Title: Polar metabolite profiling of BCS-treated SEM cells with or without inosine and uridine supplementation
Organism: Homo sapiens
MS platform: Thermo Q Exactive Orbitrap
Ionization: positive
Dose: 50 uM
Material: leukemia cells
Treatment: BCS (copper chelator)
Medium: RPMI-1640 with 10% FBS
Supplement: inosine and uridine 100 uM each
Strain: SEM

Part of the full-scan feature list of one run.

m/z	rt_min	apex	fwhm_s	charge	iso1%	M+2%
242.065	7.29	1.3e5	38	-	-	-
335.058	7.29	1.3e5	23	-	-	-
216.050	7.29	1.2e5	15	-	-	-
150.076	7.29	1.2e5	16	-	-	-
371.315	7.29	1.1e5	10	-	-	-
244.081	7.29	1.1e5	20	-	-	-
112.087	7.29	9.9e4	5	-	-	-
310.310	7.29	9.4e4	14	-	-	-
290.056	7.29	8.9e4	10	-	-	-
231.097	7.31	6.2e5	46	-	-	-
146.980	7.31	3.7e5	24	-	-	-
273.058	7.31	3.4e5	22	-	-	-
277.102	7.31	2.8e5	37	-	-	-
236.014	7.31	2.2e5	34	-	-	-
345.042	7.31	1.9e5	27	-	-	-
321.092	7.31	1.8e5	45	-	-	-
233.027	7.31	1.8e5	9	-	-	-
163.075	7.31	1.6e5	74	-	-	-
317.181	7.31	9.5e4	10	-	-	-
194.117	7.33	2.7e5	102	-	-	-
178.071	7.33	2.2e5	48	-	-	-
403.084	7.33	1.8e5	84	-	-	-
349.124	7.33	1.0e5	10	-	-	-
322.295	7.33	9.9e4	7	-	-	-
341.028	7.35	1.5e5	9	-	-	-
343.044	7.35	1.3e5	10	-	-	-
366.132	7.35	1.1e5	7	-	-	-
424.108	7.35	1.1e5	9	-	-	-
313.033	7.35	1.0e5	7	-	-	-
150.027	7.37	1.8e5	73	-	-	-
246.061	7.37	1.5e5	36	-	-	-
291.051	7.37	1.3e5	20	-	-	-
400.305	7.37	1.0e5	7	-	-	-
814.461	7.37	9.9e4	6	-	-	-
681.481	7.37	9.3e4	13	-	-	-
296.131	7.39	7.9e5	117	-	-	-
201.087	7.39	3.1e5	30	-	-	-
314.084	7.39	2.4e5	24	-	-	-
384.295	7.39	8.4e4	7	-	-	-
71.072	7.41	1.4e5	10	-	-	-
283.175	7.41	1.2e5	16	-	-	-
315.174	7.41	1.2e5	5	-	-	-
153.091	7.41	8.4e4	9	-	-	-
200.164	7.42	1.5e5	67	-	-	-
125.090	7.42	1.2e5	9	-	-	-
175.148	7.42	9.3e4	13	-	-	-
220.101	7.44	1.8e5	20	-	-	-
170.096	7.44	1.3e5	34	-	-	-
413.021	7.44	1.0e5	14	-	-	-
332.095	7.46	5.0e5	20	-	-	-
86.096	7.46	3.3e5	12	-	-	-
290.134	7.46	2.9e5	16	-	-	-
477.081	7.46	1.4e5	22	-	-	-
155.107	7.46	1.2e5	14	-	-	-
277.199	7.46	1.1e5	32	-	-	-
258.216	7.48	5.1e5	9	-	-	-
258.121	7.48	5.1e5	10	-	-	-
247.093	7.48	5.0e5	21	-	-	-
265.103	7.48	4.2e5	5	-	-	-
294.109	7.48	3.4e5	12	-	-	-
176.092	7.48	2.2e5	21	-	-	-
258.083	7.48	1.5e5	15	-	-	-
159.113	7.48	1.5e5	135	-	-	-
310.112	7.50	6.4e5	20	-	-	-
284.106	7.50	6.1e5	21	-	-	-
192.086	7.50	3.7e5	52	-	-	-
150.128	7.50	2.8e5	109	-	-	-
402.132	7.50	2.2e5	16	-	-	-
565.999	7.50	1.5e5	10	-	-	-
257.999	7.52	7.2e5	16	-	-	-
721.505	7.52	3.7e5	37	-	-	-
292.102	7.52	3.7e5	20	-	-	-
98.984	7.52	3.6e5	13	-	-	-
499.216	7.52	3.2e5	13	-	-	-
430.127	7.52	3.1e5	8	-	-	-
119.085	7.52	3.1e5	120	-	-	-
175.072	7.52	2.4e5	13	-	-	-
813.682	7.52	1.9e5	72	-	-	-
312.114	7.52	1.7e5	8	-	-	-
189.985	7.52	1.6e5	18	-	-	-
274.091	7.54	3.9e5	28	-	-	-
132.086	7.54	3.2e5	7	-	-	-
71.073	7.54	3.1e5	13	-	-	-
433.094	7.54	3.0e5	40	-	-	-
193.159	7.54	2.3e5	95	-	-	-
288.069	7.54	2.2e5	13	-	-	-
164.143	7.54	1.8e5	109	-	-	-
343.153	7.54	1.8e5	12	-	-	-
708.487	7.54	1.4e5	72	-	-	-
442.128	7.56	7.2e5	15	-	-	-
258.087	7.56	5.3e5	17	-	-	-
132.057	7.56	5.0e5	18	-	-	-
142.050	7.56	4.4e5	58	-	-	-
394.134	7.56	3.7e5	20	-	-	-
156.077	7.56	2.8e5	20	-	-	-
283.109	7.56	2.6e5	13	-	-	-
123.044	7.56	2.2e5	13	-	-	-
166.062	7.56	2.1e5	14	-	-	-
365.106	7.56	2.1e5	11	-	-	-
95.060	7.56	2.0e5	37	-	-	-
189.196	7.56	1.8e5	36	-	-	-
158.096	7.56	1.7e5	32	-	-	-
813.618	7.56	1.6e5	10	-	-	-
143.034	7.58	5.9e5	17	-	-	-
444.134	7.58	4.5e5	15	-	-	-
98.984	7.58	4.4e5	8	-	-	-
458.122	7.58	4.2e5	14	-	-	-
238.092	7.58	2.6e5	45	-	-	-
282.081	7.58	2.5e5	28	-	-	-
102.091	7.58	2.2e5	18	-	-	-
118.050	7.58	1.9e5	8	-	-	-
152.047	7.58	1.9e5	52	-	-	-
259.107	7.60	7.7e5	23	-	-	-
236.076	7.60	6.9e5	16	-	-	-
712.066	7.60	6.5e5	13	-	-	-
688.112	7.60	3.8e5	15	-	-	-
208.082	7.60	3.8e5	18	-	-	-
441.131	7.60	3.4e5	16	-	-	-
197.056	7.60	3.1e5	15	-	-	-
221.065	7.60	2.8e5	20	-	-	-
162.076	7.60	2.5e5	52	-	-	-
79.450	7.60	2.3e5	13	-	-	-
398.128	7.60	2.3e5	38	-	-	-
251.076	7.60	2.3e5	7	-	-	-
180.087	7.60	2.2e5	53	-	-	-
114.066	7.60	2.1e5	10	-	-	-
548.504	7.60	1.9e5	24	-	-	-
136.039	7.60	1.5e5	49	-	-	-
375.091	7.62	6.2e5	18	-	-	-
361.087	7.62	4.7e5	13	-	-	-
115.039	7.62	4.6e5	21	-	-	-
218.066	7.62	4.0e5	18	-	-	-
605.062	7.62	3.7e5	15	-	-	-
248.040	7.62	3.3e5	14	-	-	-
176.055	7.62	2.9e5	13	-	-	-
131.162	7.62	2.8e5	51	-	-	-
680.478	7.62	2.6e5	15	-	-	-
297.057	7.62	2.6e5	13	-	-	-
155.034	7.62	2.4e5	16	-	-	-
169.049	7.62	2.4e5	17	-	-	-
265.066	7.62	2.4e5	13	-	-	-
306.263	7.62	2.3e5	14	-	-	-
366.139	7.62	2.0e5	23	-	-	-
223.081	7.62	1.7e5	9	-	-	-
343.005	7.62	1.6e5	15	-	-	-
150.112	7.62	1.5e5	17	-	-	-
283.049	7.64	8.2e5	14	-	-	-
278.086	7.64	8.0e5	60	-	-	-
450.047	7.64	7.6e5	13	-	-	-
333.569	7.64	7.5e5	8	-	-	-
231.047	7.64	6.5e5	21	-	-	-
312.092	7.64	6.3e5	16	-	-	-
111.008	7.64	5.7e5	13	-	-	-
141.018	7.64	5.6e5	11	-	-	-
405.208	7.64	5.2e5	14	-	-	-
239.139	7.64	5.1e5	39	-	-	-
658.065	7.64	4.7e5	14	-	-	-
204.044	7.64	4.5e5	28	-	-	-
253.092	7.64	4.5e5	13	-	-	-
227.183	7.64	4.3e5	95	-	-	-
286.113	7.64	4.1e5	13	-	-	-
226.092	7.64	4.0e5	15	-	-	-
662.059	7.64	3.8e5	15	-	-	-
229.199	7.64	3.6e5	106	-	-	-
428.139	7.64	3.3e5	22	-	-	-
215.055	7.64	3.2e5	16	-	-	-
172.024	7.64	3.0e5	11	-	-	-
204.050	7.64	2.9e5	15	-	-	-
90.091	7.64	2.8e5	25	-	-	-
228.050	7.64	2.8e5	15	-	-	-
147.065	7.64	2.6e5	8	-	-	-
317.047	7.64	2.5e5	32	-	-	-
147.091	7.64	2.5e5	110	-	-	-
125.071	7.64	2.4e5	33	-	-	-
194.066	7.64	2.4e5	13	-	-	-
329.004	7.64	2.3e5	112	-	-	-
162.040	7.64	2.2e5	18	-	-	-
123.100	7.64	2.1e5	84	-	-	-
216.050	7.64	2.1e5	15	-	-	-
139.039	7.64	2.0e5	18	-	-	-
127.039	7.64	2.0e5	17	-	-	-
79.672	7.64	1.5e5	10	-	-	-
432.143	7.65	8.2e5	11	-	-	-
268.102	7.65	7.1e5	22	-	-	-
144.029	7.65	7.0e5	18	-	-	-
133.074	7.65	5.9e5	16	-	-	-
166.071	7.65	5.9e5	60	-	-	-
128.034	7.65	5.7e5	20	-	-	-
124.073	7.65	5.3e5	15	-	-	-
276.195	7.65	5.2e5	97	-	-	-
336.325	7.65	3.8e5	97	-	-	-
338.087	7.65	3.6e5	18	-	-	-
227.055	7.65	3.1e5	21	-	-	-
664.057	7.65	2.6e5	14	-	-	-
172.133	7.65	2.5e5	110	-	-	-
132.116	7.65	2.4e5	14	-	-	-
79.007	7.65	2.3e5	13	-	-	-
306.099	7.65	2.3e5	10	-	-	-
295.065	7.65	2.2e5	8	-	-	-
131.034	7.65	2.2e5	7	-	-	-
